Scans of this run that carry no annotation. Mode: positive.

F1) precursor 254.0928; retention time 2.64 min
50-100%:
171.955 237.058
10-50%:
149.123 172.939 187.002 195.011 212.165 219.042 222.153 236.098
0-10%:
105.009 110.932 127.992 150.074 154.184 157.088 158.891 166.063 166.993 181.086 221.236 224.054

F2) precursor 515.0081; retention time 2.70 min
50-100%:
186.996
10-50%:
104.992 268.999

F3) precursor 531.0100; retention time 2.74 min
50-100%:
226.988
10-50%:
104.992 120.966 144.985 186.996 202.970 203.174 241.004 268.999 284.973 285.178
0-10%:
128.954 284.890 308.991 367.181

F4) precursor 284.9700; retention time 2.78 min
50-100%:
120.966 203.174
10-50%:
104.992 202.887 225.036 226.027
0-10%:
164.930 196.975 198.032 202.168 202.970

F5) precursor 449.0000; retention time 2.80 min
50-100%:
120.966 186.996 202.970
10-50%:
104.992 128.954 203.174 226.988 284.972 285.177 328.834
0-10%:
144.985 186.913 241.002 268.915 268.999 284.889 285.105 367.092 367.182

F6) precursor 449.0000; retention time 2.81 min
50-100%:
284.929 367.051
10-50%:
390.925 404.920
0-10%:
202.939 268.881 284.297 389.059 431.254

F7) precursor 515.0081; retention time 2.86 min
50-100%:
186.996
10-50%:
104.992 268.999
0-10%:
128.954 268.918

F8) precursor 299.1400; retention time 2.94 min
50-100%:
281.207
10-50%:
199.168 217.197 225.113 239.194 253.167 255.168 257.060 258.203 263.196 271.127 282.202
0-10%:
123.064 143.075 154.936 157.004 169.027 183.038 185.118 193.066 197.103 201.015 211.097 212.204 213.070 224.211 227.246 238.047 241.172 242.303 243.156 244.127 251.214 254.269 267.138 268.845

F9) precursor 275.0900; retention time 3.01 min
50-100%:
125.057
10-50%:
128.954 173.024 275.092
0-10%:
143.068 162.088 214.143 234.918 265.991

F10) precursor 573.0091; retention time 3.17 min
50-100%:
471.963 573.010
10-50%:
340.976 469.017
0-10%:
128.053 282.988 401.974 413.777 425.975 427.990 439.991 470.962 493.742 495.032 529.022

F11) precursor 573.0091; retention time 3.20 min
50-100%:
471.896
10-50%:
470.901
0-10%:
237.250 401.940 469.074 472.930 495.007 529.181 554.735 555.526

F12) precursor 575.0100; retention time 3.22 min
50-100%:
473.909
10-50%:
472.869 475.009 556.560 557.344
0-10%:
263.226 285.003 357.108 360.181 375.116 403.971 429.226 441.991 443.063 455.160 457.092 458.354 463.002 471.956 476.900 489.258 493.174 495.943 496.984 499.370 501.407 515.032 516.083 528.014 530.242 533.726 539.149 566.118

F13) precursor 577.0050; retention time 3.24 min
50-100%:
474.963 475.941 559.371
10-50%:
265.259 313.322 339.713 426.818 471.176 473.027 473.914 476.954 478.773 499.100 514.087 558.682 560.512 568.700
0-10%:
135.052 165.138 247.308 257.174 262.956 320.211 403.825 446.092 479.467 503.281 515.892 517.433 533.110 539.897 541.199 542.205 548.310 561.222 567.677

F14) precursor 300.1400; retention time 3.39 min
50-100%:
86.084 282.321 283.265
10-50%:
123.049 255.283
0-10%:
106.061 110.120 127.960 130.067 199.193 200.869 226.113 236.280 237.001 239.237 239.928 241.172 254.305 258.090 265.077 267.273 270.140 272.203

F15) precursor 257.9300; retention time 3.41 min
50-100%:
85.094 239.136 240.197 241.143
10-50%:
147.026 155.130 161.117 211.092 213.261 214.054 215.176 216.238 216.986 229.245 230.216
0-10%:
57.082 99.004 117.016 130.020 137.120 145.034 153.190 156.120 159.191 167.208 173.059 175.076 177.212 178.927 182.198 187.210 197.065 203.144 210.125 211.997 227.240

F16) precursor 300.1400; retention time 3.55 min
50-100%:
282.086 283.258
10-50%:
168.007 200.213 254.095
0-10%:
80.999 85.958 89.920 95.073 122.034 131.951 138.942 140.018 149.036 152.089 154.021 166.168 169.113 182.092 182.993 184.119 187.212 190.157 214.925 219.137 226.216 238.181 240.762 243.854 255.159 258.175 258.858 264.257 265.325 267.094 268.167

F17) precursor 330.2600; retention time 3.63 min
50-100%:
330.264
10-50%:
271.191
0-10%:
144.102 145.105 169.159 186.058 187.170 268.264

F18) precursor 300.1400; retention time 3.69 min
50-100%:
281.968 283.108
10-50%:
137.103 204.140 216.170 258.111 265.187
0-10%:
71.094 83.003 100.936 110.952 119.988 132.144 141.064 150.913 156.201 160.002 172.144 177.972 179.000 183.236 198.076 200.100 200.846 215.102 226.089 226.818 228.038 232.000 239.263 240.220 254.096 255.223 256.186 264.245 272.204

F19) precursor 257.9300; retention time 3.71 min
50-100%:
216.922 239.081 240.118 241.073
10-50%:
104.129 155.006 158.055 169.824 191.114 198.183 202.098 212.220 215.007 222.190 226.261
0-10%:
71.091 83.003 87.993 101.106 111.067 113.115 116.978 120.085 126.031 130.066 140.159 147.157 149.192 182.108 186.019 187.144 196.944 213.202 214.103 223.140 225.152

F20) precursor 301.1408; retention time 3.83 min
50-100%:
301.144
10-50%:
240.233
0-10%:
106.065

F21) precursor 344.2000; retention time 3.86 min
50-100%:
285.118 327.138
10-50%:
85.079 241.230 283.354 284.333 286.151 326.145
0-10%:
77.089 95.053 101.987 113.130 123.017 181.225 183.091 184.115 223.978 226.989 243.301 246.071 247.304 248.296 252.183 273.025 301.099 302.002 303.128 313.861 336.303

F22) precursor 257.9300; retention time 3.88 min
50-100%:
226.153 240.124
10-50%:
122.987 141.157 149.114 197.095 199.076 216.853 222.221 234.893 239.086 241.123
0-10%:
86.954 89.063 101.114 105.990 109.070 110.141 129.124 130.102 131.042 143.115 161.093 163.036 168.152 169.991 172.214 174.852 189.010 198.092 205.165 211.247 213.177 214.956 216.080 224.121

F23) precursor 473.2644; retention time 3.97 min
50-100%:
455.323
10-50%:
371.169 377.341 385.000 412.898 415.400 417.260 431.695 437.269 456.292
0-10%:
178.824 223.130 231.169 243.260 249.117 254.947 267.106 306.914 311.234 326.296 329.109 333.399 341.320 343.218 355.193 357.208 359.133 363.349 365.383 372.870 375.264 383.137 409.313 414.253 427.502 438.212

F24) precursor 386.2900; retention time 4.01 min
50-100%:
183.063 327.288 368.223
10-50%:
85.061 95.065 109.048 145.002 165.142 189.197 309.230 322.926 326.289 369.185 378.016
0-10%:
81.098 123.110 144.001 157.070 184.113 191.182 209.132 225.057 242.103 274.135 276.321 284.190 301.305 312.218 325.368 328.356 340.826 343.133 344.130 350.339 351.272 355.412

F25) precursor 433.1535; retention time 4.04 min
50-100%:
397.287 415.347
10-50%:
279.205 321.030 335.257 377.062 379.384 396.331 414.266 416.234
0-10%:
127.110 159.145 215.112 217.231 223.162 245.107 285.096 323.011 361.375 372.951 375.165 378.135 387.350 389.167 392.088

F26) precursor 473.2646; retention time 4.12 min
50-100%:
329.195 371.205 413.240 415.180 455.314 464.700
10-50%:
164.099 170.079 170.892 227.163 237.153 271.275 283.140 306.839 353.165 357.104 358.926 361.323 370.361 374.975 389.408 397.161 411.039 431.781 432.698 437.055 441.863 450.215 454.260
0-10%:
211.225 339.325 344.953 364.699 365.445 391.337 399.289

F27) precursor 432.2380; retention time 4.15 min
50-100%:
396.266 414.263 415.239
10-50%:
378.371
0-10%:
279.087 320.919 335.017 372.221 377.099 395.378 413.334

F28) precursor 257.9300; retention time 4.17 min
50-100%:
213.104 240.236 241.170
10-50%:
99.105 125.036 126.078 129.028 138.061 159.073 169.126 171.107 172.068 181.233 182.097 183.181 185.130 187.189 196.069 197.128 199.020 201.195 207.172 211.032 212.187 214.164 215.008 216.934 225.145 226.147 235.043
0-10%:
82.880 119.059 147.096 176.112 184.173 195.142

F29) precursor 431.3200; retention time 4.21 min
50-100%:
395.295 431.315
10-50%:
97.065 177.128 269.191 297.221 367.300 377.284 413.306
0-10%:
98.984 109.065 109.101 125.060 159.117 163.112 175.112 191.180 208.953 215.143 219.175 229.159 237.185 243.175 253.195 271.206 299.237 317.248 328.834 355.264 371.163

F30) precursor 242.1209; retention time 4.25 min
50-100%:
224.167
10-50%:
181.885 183.114 196.161 199.965 201.125 225.185 227.147
0-10%:
123.083 166.975 172.078 179.039 184.174 189.175 198.999 205.144 215.113

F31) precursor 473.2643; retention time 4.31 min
50-100%:
371.072 417.076 437.145 455.251
10-50%:
353.043 355.193 357.327 375.006 377.301 388.152 413.199 415.215 427.303 429.293 454.428 456.223 464.857
0-10%:
123.050 130.906 191.108 285.052 299.173 306.756 319.089 325.132 342.868 345.164 359.266 360.149 372.249 373.225 385.235 425.292 429.931 431.928 432.743

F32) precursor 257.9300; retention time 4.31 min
50-100%:
257.933
10-50%:
186.058

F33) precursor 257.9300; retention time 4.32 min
50-100%:
240.179 241.202
10-50%:
100.041 162.185 168.093 171.167 172.057 187.008 197.055 211.105 216.100 216.985 230.257 239.158
0-10%:
82.033 82.923 89.122 101.978 110.037 110.980 114.894 123.023 128.065 137.150 145.139 150.183 155.187 169.176 181.209 185.016 200.900 204.185 211.849 221.109 222.040 225.273

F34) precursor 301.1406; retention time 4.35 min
50-100%:
301.143
10-50%:
240.233

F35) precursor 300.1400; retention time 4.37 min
50-100%:
283.154
10-50%:
258.230
0-10%:
101.885 105.939 114.096 122.926 138.103 141.051 144.170 144.937 161.123 163.948 168.100 184.016 197.102 201.829 204.186 212.256 215.039 216.091 220.198 225.225 230.042 236.258 237.276 240.287 242.199 243.083 253.255 255.263 257.184 272.251 283.894

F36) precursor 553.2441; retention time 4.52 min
50-100%:
495.192
10-50%:
195.043 369.184 439.129 493.069 553.244
0-10%:
100.096 113.051 121.003 211.979 256.955 371.161 397.868 452.225

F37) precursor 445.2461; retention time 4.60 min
50-100%:
427.278 428.942
10-50%:
346.963 385.142 387.265 391.363 399.377 401.254 409.231 436.806
0-10%:
202.152 209.078 277.165 285.055 289.281 296.780 300.224 315.188 321.074 329.127 333.138 341.198 343.109 351.434 353.320 355.263 360.128 369.352 381.990 383.196 398.418 400.267 403.251 417.355 431.122 435.798

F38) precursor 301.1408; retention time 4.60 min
50-100%:
301.143
10-50%:
240.233

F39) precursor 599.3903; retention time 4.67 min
50-100%:
298.102
10-50%:
184.059 216.050 385.237 467.266 499.240
0-10%:
158.958 166.077 242.066 300.776 302.176 416.171 433.049 479.086 500.184 501.112 516.713 539.195 541.177 543.288 581.142 582.318 591.260

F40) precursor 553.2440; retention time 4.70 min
50-100%:
495.182
10-50%:
227.071 327.227 328.328 490.096 493.082 494.140 517.432 534.500 535.381 536.330
0-10%:
195.171 239.256 240.233 283.173 311.189 361.052 365.029 371.142 386.426 387.129 389.348 416.945 433.200 454.841 468.178 472.143 473.071 474.668 481.346 484.205 496.381 497.257 499.234 507.342 513.101

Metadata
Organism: Homo sapiens
Acquired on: LTQ Velos ETD
This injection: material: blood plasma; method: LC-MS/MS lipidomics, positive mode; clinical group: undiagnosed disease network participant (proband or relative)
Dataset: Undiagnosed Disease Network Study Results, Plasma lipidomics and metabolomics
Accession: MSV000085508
